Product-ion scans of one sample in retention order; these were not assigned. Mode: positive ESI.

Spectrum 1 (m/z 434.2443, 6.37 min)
**very strong** 398.2670, 434.2438
**strong** 380.2565, 416.2341
**medium** 177.1502, 190.1583
**weak** 138.1270, 157.1005, 159.1164, 171.1163, 178.1580, 197.1325, 243.1373, 244.2063, 261.1472, 352.2629, 354.2770, 416.1749

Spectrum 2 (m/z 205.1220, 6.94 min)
**very strong** 205.1195
**weak** 85.0278, 119.0849, 121.0275, 121.0640, 121.1002, 131.0846, 135.0795, 145.0640, 145.1004, 149.0589, 149.0949, 159.0798, 159.1160, 161.0951, 161.1311, 163.0751, 163.1111, 177.0901, 177.1267, 187.0743, 187.1107

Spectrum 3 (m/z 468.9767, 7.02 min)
**very strong** 468.9756
**medium** 174.0667
**weak** 169.0124, 175.0744, 176.0774, 186.0150, 300.9705, 324.0620, 326.9496, 342.0711

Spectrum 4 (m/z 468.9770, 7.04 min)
**very strong** 468.9758
**medium** 174.0668
**weak** 169.0125, 175.0745, 176.0780, 186.0152, 300.9709, 324.0616, 326.9498, 342.0721

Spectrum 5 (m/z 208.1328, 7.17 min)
**very strong** 208.1343
**medium** 193.1004
**weak** 61.9714, 62.9630, 102.1266, 110.8773, 136.0296, 137.1502, 138.0984, 142.8655, 148.0643, 148.0742, 148.1188, 149.1931, 160.0296, 171.0485, 180.1013, 188.0239, 190.0848, 196.0289

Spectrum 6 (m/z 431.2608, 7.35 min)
**very strong** 431.2558
**weak** 121.1009, 133.1009, 143.1177, 149.0955, 163.1113, 189.0912, 229.1223, 255.1378, 299.2376, 307.1686, 325.1796, 339.1565, 339.1936, 367.2256, 371.1827, 385.1971, 387.1771, 387.2138, 395.1835, 413.1894, 413.2316

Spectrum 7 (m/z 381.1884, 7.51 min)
**very strong** 381.1883
**weak** 121.1009, 135.0802, 147.0800, 183.1163, 187.1105, 201.0910, 207.1010, 217.0854, 219.1373, 247.1305, 261.1481, 285.1482, 293.0983, 325.1227, 335.1628, 335.1999, 343.1489, 345.1667, 353.1700, 363.1573, 363.1945

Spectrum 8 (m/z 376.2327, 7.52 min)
**very strong** 140.0372
**strong** 358.1658, 358.2047
**medium** 61.0834, 65.9619, 86.8745, 117.0253, 136.0746, 212.1516, 226.1447, 299.9634, 300.7624, 344.1504, 344.1841

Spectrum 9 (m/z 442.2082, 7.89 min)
**very strong** 442.2069
**weak** 229.1814, 330.2412, 406.2330

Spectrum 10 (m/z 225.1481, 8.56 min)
**very strong** 225.1469
**weak** 195.1158, 197.1315, 207.1158

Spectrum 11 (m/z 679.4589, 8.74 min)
**very strong** 679.4561
**medium** 184.0724
**weak** 64.0723, 68.9933, 72.9064, 76.8926, 93.8703, 104.1068, 147.0803, 147.0951, 157.0493, 158.9863, 179.9930, 185.0758, 203.8091, 205.1215, 237.8018, 291.0726, 347.8104, 546.9248, 619.2612, 643.3074

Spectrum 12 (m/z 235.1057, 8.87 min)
**very strong** 235.1051
**strong** 151.0383
**medium** 111.0530
**weak** 152.0415

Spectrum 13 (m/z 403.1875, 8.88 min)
**very strong** 147.1165, 255.1014, 329.1734, 343.1887, 357.2088, 367.1889, 371.1828, 385.1989, 385.2372
**strong** 121.1010, 133.1007, 137.0956, 149.0957, 151.0751, 171.1169, 201.0897, 201.1262, 213.0903, 213.1273, 255.1370, 311.1646, 371.2226

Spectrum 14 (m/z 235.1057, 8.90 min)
**very strong** 235.1052
**strong** 151.0384
**medium** 111.0530

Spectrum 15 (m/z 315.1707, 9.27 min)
**very strong** 170.0852, 315.1702
**strong** 154.1080
**weak** 114.9609, 153.1019, 155.1117, 171.0888, 186.1644

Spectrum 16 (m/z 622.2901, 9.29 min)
**very strong** 524.3109
**strong** 622.2872
**medium** 184.0724, 506.3011, 604.2750
**weak** 156.1018, 432.2577, 488.2893, 518.3806, 578.3991, 586.2654

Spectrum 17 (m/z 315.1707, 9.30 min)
**very strong** 315.1696
**strong** 154.1079, 170.0849
**weak** 114.9607, 153.1016, 186.1641

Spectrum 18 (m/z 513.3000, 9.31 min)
**very strong** 313.2720
**medium** 139.0146, 184.0723
**weak** 185.0759, 201.0333, 213.0511, 433.2688, 513.2939

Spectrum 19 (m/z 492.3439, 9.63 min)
**very strong** 456.3660, 492.3426
**medium** 353.3033
**weak** 200.1272, 254.1140

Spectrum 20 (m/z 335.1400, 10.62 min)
**very strong** 265.0611
**medium** 335.1368
**weak** 71.0849

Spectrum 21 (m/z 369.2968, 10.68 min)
**very strong** 369.1123
**strong** 369.2953
**weak** 368.1063, 368.4232, 369.4255

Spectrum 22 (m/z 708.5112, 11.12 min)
**very strong** 495.2634, 551.3256
**strong** 607.3881
**weak** 439.2013, 663.4493

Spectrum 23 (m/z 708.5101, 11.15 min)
**very strong** 495.2629, 551.3253
**strong** 607.3865
**weak** 439.2016, 663.4529

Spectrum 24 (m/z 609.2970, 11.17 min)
**very strong** 549.2733, 609.2942
**medium** 548.2713
**weak** 547.2684, 577.2635, 581.2935, 594.2735

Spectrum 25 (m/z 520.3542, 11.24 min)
**very strong** 405.2168
**strong** 335.1388
**medium** 475.2946

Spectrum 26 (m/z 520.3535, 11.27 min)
**very strong** 405.2167
**medium** 335.1387, 475.2950
**weak** 265.0596

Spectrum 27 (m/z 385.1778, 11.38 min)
**very strong** 385.1776
**medium** 385.1417, 385.2902
**weak** 384.1341

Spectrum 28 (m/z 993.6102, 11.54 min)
**very strong** 993.6064
**medium** 481.2734, 535.3162
**weak** 51.9637, 56.0688, 74.9900, 81.0606, 83.9093, 92.1187, 115.0735, 121.0395, 255.8938, 297.3203, 324.7296, 371.7400, 420.2508, 566.7830, 681.3765, 835.9645

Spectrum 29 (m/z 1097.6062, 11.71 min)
**very strong** 560.2949
**strong** 559.2911, 561.2991
**weak** 98.8677, 525.0731, 656.7354, 995.1061

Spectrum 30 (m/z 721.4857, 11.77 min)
**very strong** 397.2730, 469.2749, 721.4835
**strong** 493.2750
**medium** 467.2594
**weak** 84.9411, 211.2061, 285.2406, 309.2412, 347.2907, 461.8014, 495.2892, 559.4340, 584.4728

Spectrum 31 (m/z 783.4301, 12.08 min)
**very strong** 555.2181
**strong** 783.4255
**medium** 556.2212
**weak** 270.9848, 273.1791, 329.0260

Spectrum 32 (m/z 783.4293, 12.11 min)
**very strong** 555.2184
**strong** 783.4260
**medium** 270.9848, 556.2216
**weak** 273.1790, 329.0264

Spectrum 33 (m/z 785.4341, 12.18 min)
**very strong** 557.2186, 785.4274
**strong** 556.2210
**medium** 273.1782, 555.2188
**weak** 270.9862, 272.9806, 274.1814, 329.0240

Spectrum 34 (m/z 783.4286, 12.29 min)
**very strong** 555.2184
**strong** 783.4260
**medium** 270.9848, 556.2216
**weak** 273.1788, 329.0261, 557.2195

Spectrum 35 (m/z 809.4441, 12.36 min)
**very strong** 555.2183, 809.4400
**strong** 581.2340
**medium** 270.9844
**weak** 273.1791, 288.9952, 299.1943, 329.0260, 556.2209, 582.2327

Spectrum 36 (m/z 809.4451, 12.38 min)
**very strong** 555.2177, 809.4409
**strong** 581.2333
**medium** 270.9838, 299.1933
**weak** 273.1798, 288.9945, 329.0249, 556.2229, 582.2326

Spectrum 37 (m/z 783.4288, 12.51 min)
**very strong** 555.2178
**strong** 783.4251
**medium** 270.9845, 556.2208
**weak** 273.1788, 329.0259

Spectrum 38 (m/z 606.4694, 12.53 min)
**very strong** 606.4605
**strong** 348.2486
**medium** 334.2372
**weak** 69.1029, 112.0264, 167.0119, 384.0527, 391.0435, 402.3733, 423.8574, 512.3223

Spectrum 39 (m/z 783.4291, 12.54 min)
**very strong** 555.2185
**strong** 783.4263
**medium** 270.9848, 556.2220
**weak** 273.1789, 329.0262

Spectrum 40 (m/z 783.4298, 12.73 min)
**very strong** 555.2184
**strong** 783.4257
**medium** 270.9852, 556.2215
**weak** 273.1785, 329.0263

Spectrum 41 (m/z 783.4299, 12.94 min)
**very strong** 555.2181
**strong** 783.4262
**medium** 270.9848
**weak** 273.1789, 285.2406, 329.0255, 556.2192

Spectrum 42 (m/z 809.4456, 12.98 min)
**very strong** 555.2178, 581.2336, 809.4402
**medium** 270.9842, 273.1778
**weak** 288.9938, 299.1928, 329.0252

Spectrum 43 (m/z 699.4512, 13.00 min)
**very strong** 699.4478

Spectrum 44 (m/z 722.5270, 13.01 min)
**very strong** 537.3105
**medium** 467.2325, 607.3884

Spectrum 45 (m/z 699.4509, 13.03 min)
**very strong** 699.4472

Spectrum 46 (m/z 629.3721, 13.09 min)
**very strong** 629.3704

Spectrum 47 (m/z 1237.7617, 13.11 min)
**very strong** 630.3726
**strong** 629.3701, 631.3764
**weak** 537.2735

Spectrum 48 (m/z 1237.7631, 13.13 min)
**very strong** 630.3735
**strong** 629.3689, 631.3751
**weak** 78.0309, 107.1032, 142.1816, 164.9478, 268.2342, 272.0907, 292.0334, 312.0004, 537.5856, 549.4897, 644.3740, 786.1772, 921.4614, 939.3995, 963.6353, 1008.2125, 1047.7588, 1061.2690, 1142.8358

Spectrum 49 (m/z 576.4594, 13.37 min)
**very strong** 576.4641
**medium** 334.2347, 348.2498
**weak** 61.9805, 74.0653, 100.1277, 129.9130, 195.1210, 366.8715, 376.1107, 526.7108

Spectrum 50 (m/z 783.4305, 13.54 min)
**very strong** 555.2179
**strong** 783.4251
**medium** 270.9837, 273.1784, 557.4143
**weak** 230.9917, 325.2341, 329.0244, 347.2169, 579.3651

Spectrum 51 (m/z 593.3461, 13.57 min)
**very strong** 273.1788
**strong** 245.1478
**medium** 365.1340, 393.1660, 533.2540
**weak** 58.9622, 93.9784, 106.9642, 245.1257, 290.1453, 466.2831

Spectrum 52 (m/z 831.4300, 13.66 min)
**very strong** 555.2178
**strong** 603.2181, 831.4246
**medium** 270.9844, 273.1787, 321.1785, 329.0266
**weak** 288.9966, 556.2195, 604.2165

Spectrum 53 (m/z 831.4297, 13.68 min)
**very strong** 555.2181, 831.4254
**strong** 603.2180
**medium** 270.9846, 321.1780, 329.0266, 556.2219
**weak** 273.1790, 604.2233

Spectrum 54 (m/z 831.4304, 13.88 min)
**very strong** 555.2183, 831.4260
**strong** 603.2172
**medium** 270.9842, 329.0266
**weak** 273.1786, 288.9918, 321.1769

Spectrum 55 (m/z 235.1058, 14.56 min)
**very strong** 235.1044
**strong** 151.0383
**medium** 111.0529
**weak** 115.0355, 151.0737, 161.0952, 175.0741, 175.1109, 179.1053, 189.0892, 189.1260, 193.1209, 203.0680, 207.0527, 207.0994, 217.0842, 217.1191, 217.1564

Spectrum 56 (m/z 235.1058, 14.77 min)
**very strong** 235.1066
**strong** 151.0383
**medium** 111.0530
**weak** 115.0363, 149.0962, 151.0757, 161.0961, 165.0907, 175.0742, 175.1118, 179.1060, 188.9594, 189.0913, 189.1276, 193.1234, 203.1075, 207.0542, 207.1011, 207.1382, 211.9283, 217.0837, 217.1209

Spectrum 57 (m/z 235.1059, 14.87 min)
**very strong** 235.1068
**strong** 151.0384
**medium** 111.0531
**weak** 115.0367, 147.0806, 151.0761, 161.0958, 161.1324, 175.0758, 175.1120, 179.0704, 179.1057, 188.9606, 189.0912, 189.1283, 193.1230, 207.0547, 207.1020, 207.1376, 211.9274, 217.0862, 217.1230

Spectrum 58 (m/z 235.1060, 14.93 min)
**very strong** 235.1049
**strong** 151.0383
**medium** 111.0530
**weak** 115.0360, 147.0794, 161.0589, 161.0956, 161.1317, 175.0746, 175.1108, 175.1466, 179.1054, 188.9595, 189.0896, 189.1267, 193.1208, 207.0527, 217.0850, 217.1207

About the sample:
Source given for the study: environmental samples
Acquired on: LTQ Orbitrap Elite
Run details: material: seawater or river water; setting: surf zone; extract: PPL solid-phase extraction; site: Imperial Beach; latitude and longitude as deposited: 32.58 N, 117.13 W; method: LC-MS/MS positive mode, LTQ Orbitrap Elite
Dataset: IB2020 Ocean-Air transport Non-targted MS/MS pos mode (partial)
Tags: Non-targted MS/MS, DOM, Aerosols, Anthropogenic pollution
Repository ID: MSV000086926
